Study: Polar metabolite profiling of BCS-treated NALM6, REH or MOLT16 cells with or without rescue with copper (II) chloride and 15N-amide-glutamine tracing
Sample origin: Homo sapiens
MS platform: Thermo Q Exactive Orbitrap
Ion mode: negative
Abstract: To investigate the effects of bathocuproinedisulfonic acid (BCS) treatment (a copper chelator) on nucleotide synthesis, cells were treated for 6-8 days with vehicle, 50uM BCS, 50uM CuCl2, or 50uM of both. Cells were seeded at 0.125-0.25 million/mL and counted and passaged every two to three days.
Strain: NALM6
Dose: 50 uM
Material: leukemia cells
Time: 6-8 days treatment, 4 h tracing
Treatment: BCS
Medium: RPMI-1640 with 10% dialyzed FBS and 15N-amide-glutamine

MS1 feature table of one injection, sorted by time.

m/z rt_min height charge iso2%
292.978 13.73 1.8e5 - -
319.031 13.88 4.7e5 - -
345.058 13.91 4.8e5 1 7
373.042 13.91 1.8e5 1 -
159.529 13.93 3.0e5 - -
302.053 13.96 2.6e6 1 2
240.052 13.96 5.2e5 1 -
364.027 13.96 3.1e5 - -
216.052 13.96 2.7e5 - -
342.045 13.98 8.8e5 1 3
435.079 13.98 1.8e5 - -
335.063 14.01 3.9e5 1 -
217.036 14.06 1.6e5 - -
424.055 14.08 2.8e5 1 -
153.114 14.11 1.9e5 - -
275.042 14.11 1.7e5 - -
347.026 14.49 1.1e6 1 -
135.032 14.49 6.4e5 - -
380.048 14.54 2.0e5 1 -
178.061 14.57 3.7e5 1 -
293.177 14.57 3.0e5 - -
131.084 14.59 1.4e6 1 -
195.088 14.59 7.6e5 1 -
369.199 14.59 3.4e5 - -
235.080 14.59 3.2e5 1 -
156.079 14.59 1.6e5 - -
205.096 14.62 1.8e5 - -
301.051 14.62 1.7e5 - -
183.114 14.64 1.4e6 - -
138.095 14.64 3.0e5 - -
172.959 14.67 1.1e6 - -
379.207 14.67 1.5e5 - -
91.022 14.72 4.1e5 - -
116.930 14.77 3.8e5 - -
194.907 14.79 3.6e5 - -
254.983 14.95 2.9e5 1 3
154.949 15.33 4.5e5 - -
198.956 15.41 1.6e5 - -
298.914 15.49 1.7e5 - -
166.056 15.64 2.1e5 - -
258.922 15.82 2.9e5 - -
412.956 15.90 3.2e5 1 -
135.032 16.00 5.2e5 - -
111.011 16.08 3.7e5 - -
135.947 16.18 2.4e5 - -
99.009 16.44 3.8e5 - -
91.022 16.67 4.4e5 - -
135.032 16.85 4.7e5 - -
232.926 16.98 2.2e5 - -
406.903 17.18 1.8e5 - -
328.926 17.37 3.1e5 - -
74.025 17.62 3.1e5 - -
135.032 17.73 4.3e5 - -
250.949 17.99 2.3e5 - -
314.887 18.01 1.8e5 - -
89.025 18.06 3.4e5 - -
172.972 18.09 1.6e5 - -
101.025 18.30 3.0e5 - -
204.914 18.30 1.9e5 - -
94.993 18.43 3.3e5 - -
244.907 18.55 2.1e5 - -
310.878 18.60 1.8e5 - -
140.980 18.73 7.5e5 - -
80.965 18.73 6.6e5 - -
96.989 18.78 1.0e6 - -
966.012 18.81 2.3e5 - -
860.383 18.81 1.7e5 - -
122.973 18.83 2.5e5 - -
895.705 18.83 2.3e5 - -
979.344 18.83 1.8e5 - -
99.009 18.86 4.0e5 - -
122.933 18.86 1.5e5 - -
124.003 18.88 5.1e5 - -
162.906 18.88 3.5e5 - -
162.971 18.88 2.7e5 - -
228.838 18.88 2.6e5 - -
188.931 18.88 2.4e5 - -
228.951 18.88 1.6e5 - -
163.017 18.90 4.5e5 - -
790.073 18.90 2.6e5 - -
354.893 18.90 1.9e5 - -
189.009 18.90 1.6e5 - -
732.762 18.90 1.6e5 - -
123.972 18.93 6.9e5 - -
188.949 18.93 3.1e5 - -
372.894 18.93 2.8e5 - -
266.930 18.93 2.0e5 - -
123.005 18.93 2.0e5 - -
331.894 18.93 1.8e5 - -
120.974 18.93 1.8e5 - -
122.974 18.95 3.7e5 - -
803.403 18.95 2.5e5 - -
683.775 18.95 2.5e5 - -
852.720 18.95 2.5e5 - -
219.176 18.95 2.4e5 - -
294.772 18.95 2.1e5 - -
313.919 18.95 1.9e5 - -
601.807 18.95 1.8e5 - -
188.873 18.95 1.7e5 - -
416.900 18.98 1.5e6 - -
802.738 18.98 1.4e6 - -
171.962 18.98 1.3e6 - -
838.391 18.98 4.2e5 - -
180.928 18.98 3.9e5 - -
294.890 18.98 3.8e5 - -
873.712 18.98 3.7e5 - -
440.830 18.98 2.4e5 - -
101.990 18.98 2.1e5 - -
574.821 18.98 2.0e5 - -
244.906 18.98 1.8e5 - -
706.782 18.98 1.8e5 - -
377.910 18.98 1.6e5 - -
877.709 19.00 2.1e6 - -
163.965 19.00 1.7e6 - -
82.975 19.00 1.7e6 - -
758.754 19.00 1.4e6 1 -
864.719 19.00 9.9e5 - -
164.979 19.00 8.8e5 - -
792.743 19.00 6.5e5 - -
79.865 19.00 3.7e5 - -
951.188 19.00 3.6e5 - -
225.970 19.00 3.0e5 - -
392.856 19.00 2.3e5 - -
590.816 19.00 2.3e5 - -
230.948 19.00 2.2e5 - -
76.200 19.00 1.9e5 - -
345.913 19.00 1.8e5 - -
555.826 19.00 1.7e5 - -
684.109 19.02 2.0e5 - -
376.907 19.03 2.1e6 - -
402.873 19.03 1.9e6 - -
484.851 19.03 1.4e6 - -
686.278 19.03 1.1e6 - -
719.765 19.03 1.1e6 - -
228.944 19.03 1.0e6 - -
873.379 19.03 1.0e6 - -
269.928 19.03 1.0e6 - -
547.830 19.03 9.9e5 - -
633.296 19.03 9.0e5 1 -
895.369 19.03 8.8e5 - -
228.942 19.03 8.2e5 - -
270.929 19.03 7.2e5 - -
789.739 19.03 6.3e5 - -
294.921 19.03 6.2e5 - -
944.022 19.03 6.1e5 - -
866.719 19.03 4.8e5 - -
228.842 19.03 4.1e5 - -
335.398 19.03 3.8e5 - -
82.973 19.03 3.4e5 - -
315.903 19.03 2.6e5 - -
293.921 19.03 2.4e5 - -
400.659 19.03 2.3e5 - -
334.737 19.03 2.3e5 - -
306.922 19.03 2.3e5 - -
334.870 19.03 2.2e5 - -
85.752 19.03 1.9e5 - -
248.896 19.03 1.9e5 - -
646.789 19.03 1.8e5 - -
506.872 19.03 1.7e5 - -
70.312 19.03 1.6e5 - -
586.819 19.03 1.6e5 - -
182.006 19.03 1.6e5 - -
334.918 19.04 6.8e5 - -
230.937 19.05 2.5e6 - -
272.922 19.05 2.2e6 - -
309.952 19.05 2.0e6 - -
336.901 19.05 1.8e6 - -
164.966 19.05 1.7e6 - -
296.908 19.05 1.3e6 - -
256.928 19.05 1.2e6 - -
296.919 19.05 9.8e5 - -
931.694 19.05 8.8e5 - -
792.242 19.05 7.9e5 - -
402.884 19.05 6.0e5 - -
165.975 19.05 5.9e5 - -
966.012 19.05 5.2e5 - -
845.725 19.05 5.2e5 - -
124.973 19.05 4.9e5 - -
375.923 19.05 4.2e5 - -
243.980 19.05 3.8e5 - -
73.978 19.05 3.0e5 - -
103.414 19.05 3.0e5 - -
99.007 19.05 2.5e5 - -
401.082 19.05 2.4e5 - -
182.990 19.05 2.1e5 - -
387.879 19.05 1.8e5 - -
253.928 19.05 1.8e5 - -
73.728 19.05 1.7e5 - -
270.943 19.07 2.7e6 1 -
362.892 19.07 8.9e5 - -
508.836 19.07 7.5e5 - -
454.353 19.07 3.6e5 - -
449.862 19.07 2.9e5 - -
620.813 19.07 2.3e5 - -
369.386 19.07 2.0e5 - -
897.705 19.07 2.4e6 1 -
310.936 19.07 2.3e6 1 -
908.708 19.07 2.1e6 1 -
526.829 19.07 1.9e6 1 -
754.083 19.07 1.3e6 - -
613.299 19.07 1.3e6 - -
838.057 19.07 1.2e6 - -
666.282 19.07 1.0e6 1 -
560.317 19.07 9.3e5 - -
683.441 19.07 9.0e5 - -
91.640 19.07 6.8e5 - -
124.003 19.07 6.5e5 - -
522.864 19.07 5.7e5 - -
468.856 19.07 5.3e5 - -
548.831 19.07 4.7e5 - -
122.965 19.07 3.9e5 - -
315.402 19.07 3.6e5 - -
749.762 19.07 3.4e5 - -
420.865 19.07 3.3e5 - -
588.837 19.07 3.2e5 - -
91.638 19.07 2.8e5 - -
116.964 19.07 2.6e5 - -
70.313 19.07 2.6e5 - -
860.717 19.07 2.4e5 - -
123.005 19.07 2.3e5 - -
673.795 19.07 2.3e5 - -
161.978 19.07 2.3e5 - -
271.938 19.07 2.1e5 - -
359.892 19.07 2.0e5 - -
364.880 19.07 2.0e5 - -
226.019 19.07 1.8e5 - -
82.087 19.07 1.8e5 - -
83.726 19.07 1.8e5 - -
458.828 19.07 1.7e5 - -
368.885 19.09 1.9e6 - -
277.925 19.09 1.6e6 - -
482.872 19.09 1.1e6 1 -
844.722 19.10 2.5e6 - -
203.988 19.10 2.0e6 - -
789.405 19.10 1.6e6 - -
480.854 19.10 1.5e6 - -
950.687 19.10 1.3e6 - -
719.263 19.10 1.2e6 - -
767.414 19.10 1.1e6 - -
732.093 19.10 1.1e6 - -
190.956 19.10 1.1e6 - -
825.228 19.10 8.2e5 - -
343.897 19.10 7.6e5 - -
134.975 19.10 7.4e5 - -
237.933 19.10 6.5e5 - -
163.996 19.10 5.3e5 - -
825.061 19.10 5.2e5 3 -
408.884 19.10 4.8e5 - -
707.771 19.10 4.5e5 - -
305.920 19.10 3.7e5 - -
567.831 19.10 3.6e5 - -
211.954 19.10 3.4e5 - -
692.783 19.10 3.2e5 - -
188.957 19.10 3.0e5 - -
489.854 19.10 2.6e5 - -
481.888 19.10 2.6e5 - -
383.890 19.10 2.3e5 - -
100.219 19.10 1.9e5 - -
411.885 19.10 1.8e5 - -
354.893 19.10 1.7e5 - -
628.829 19.10 1.6e5 - -
416.842 19.10 1.6e5 - -
580.814 19.12 3.8e5 - -
400.833 19.12 1.5e5 - -
453.851 19.12 2.8e6 1 -
860.048 19.12 1.2e6 - -
739.260 19.12 9.1e5 2 -
772.246 19.12 8.7e5 - -
633.796 19.12 6.8e5 - -
156.956 19.12 6.3e5 - -
860.382 19.12 5.2e5 - -
878.210 19.12 4.9e5 2 -
760.754 19.12 4.6e5 - -
931.193 19.12 4.4e5 - -
286.891 19.12 3.5e5 - -
440.893 19.12 2.7e5 - -
648.119 19.12 2.2e5 - -
182.924 19.12 2.0e5 - -
96.989 19.15 2.4e6 - -
348.889 19.15 2.0e6 - -
507.836 19.15 1.6e6 - -
983.673 19.15 1.1e6 - -
295.406 19.15 1.1e6 - -
228.921 19.15 1.1e6 - -
826.732 19.15 8.0e5 - -
666.783 19.15 7.5e5 - -
845.225 19.15 6.2e5 - -
334.914 19.15 6.0e5 - -
294.887 19.15 5.9e5 - -
560.818 19.15 5.2e5 - -
932.696 19.15 5.2e5 - -
228.840 19.15 4.0e5 - -
294.918 19.15 4.0e5 - -
122.964 19.15 3.9e5 - -
732.427 19.15 3.9e5 - -
100.002 19.15 3.7e5 - -
352.863 19.15 3.7e5 - -
378.887 19.15 3.6e5 - -
719.096 19.15 3.5e5 - -
754.418 19.15 3.2e5 - -
334.733 19.15 2.5e5 - -
417.862 19.15 2.5e5 - -
242.177 19.15 2.2e5 - -
84.991 19.15 2.1e5 - -
655.292 19.15 2.0e5 - -
82.087 19.15 2.0e5 - -
262.920 19.15 1.6e5 - -
540.822 19.15 1.5e5 - -
654.789 19.16 9.5e5 - -
970.683 19.17 1.0e6 - -
190.945 19.17 7.8e5 - -
580.313 19.17 7.7e5 - -
185.977 19.17 7.0e5 - -
696.772 19.17 5.5e5 - -
162.906 19.17 5.1e5 - -
898.207 19.17 4.4e5 - -
246.899 19.17 4.2e5 - -
527.332 19.17 3.0e5 - -
388.888 19.17 2.9e5 - -
294.768 19.17 2.4e5 - -
400.655 19.17 2.4e5 - -
720.768 19.17 2.3e5 - -
270.962 19.17 2.3e5 - -
349.390 19.17 2.3e5 - -
661.450 19.17 2.1e5 - -
403.878 19.17 1.7e5 - -
697.440 19.17 1.6e5 - -
167.962 19.19 5.5e5 - -
150.964 19.19 4.6e5 - -
244.964 19.19 3.5e5 - -
163.019 19.19 2.8e5 - -
229.027 19.19 2.6e5 - -
122.933 19.19 2.4e5 - -
334.870 19.19 2.1e5 - -
972.685 19.19 2.1e5 - -
188.871 19.19 1.8e5 - -
614.302 19.19 1.6e5 - -
295.042 19.19 1.6e5 - -
402.373 19.21 1.8e5 - -
199.956 19.22 3.2e5 - -
873.713 19.22 2.9e5 - -
294.882 19.22 2.3e5 - -
792.743 19.24 3.0e5 - -
168.963 19.24 2.9e5 - -
356.905 19.24 2.5e5 - -
182.006 19.24 1.9e5 - -
268.910 19.24 1.6e5 - -
122.964 19.27 3.1e5 - -
866.718 19.27 2.7e5 - -
754.752 19.27 2.2e5 - -
335.056 19.27 1.7e5 - -
825.061 19.31 2.5e5 - -
860.383 19.31 2.3e5 - -
124.003 19.34 4.7e5 - -
228.917 19.34 2.0e5 - -
101.990 19.34 2.0e5 - -
944.021 19.36 3.9e5 - -
228.843 19.36 2.0e5 - -
860.717 19.39 2.2e5 - -
896.039 19.39 1.8e5 - -
140.980 19.41 2.1e6 - -
163.017 19.41 2.5e5 - -
754.418 19.41 1.9e5 - -
898.207 19.41 1.8e5 - -
767.749 19.41 1.8e5 - -
838.392 19.41 1.7e5 3 -
162.971 19.41 1.5e5 - -
122.965 19.44 1.9e5 - -
794.729 19.53 1.7e5 - -
878.709 19.53 1.7e5 - -
759.408 19.53 1.5e5 - -
799.728 19.56 3.0e5 1 -
852.711 19.56 2.2e5 - -
885.695 19.56 2.0e5 - -
832.714 19.56 2.0e5 - -
905.692 19.56 1.8e5 1 -
843.382 19.56 1.5e5 - -
673.767 19.58 3.9e5 1 -
726.749 19.58 4.2e5 - -
620.785 19.58 3.9e5 1 -
693.763 19.58 3.6e5 1 -
746.746 19.58 3.6e5 - -
779.731 19.58 3.1e5 - -
567.802 19.58 2.7e5 - -
587.799 19.58 2.3e5 1 -
640.781 19.60 3.0e5 - -
408.856 19.61 6.9e5 1 -
375.870 19.61 5.6e5 1 -
840.700 19.61 5.5e5 1 8
355.873 19.61 5.1e5 1 -
734.736 19.61 4.1e5 - -
562.800 19.61 3.0e5 1 10
946.665 19.61 2.7e5 - -
648.768 19.61 2.1e5 1 -
754.732 19.61 2.1e5 - -
595.786 19.61 1.9e5 1 -
701.750 19.61 1.9e5 - -
787.718 19.61 1.8e5 - -
807.715 19.61 1.6e5 - -
628.772 19.63 5.1e5 1 8
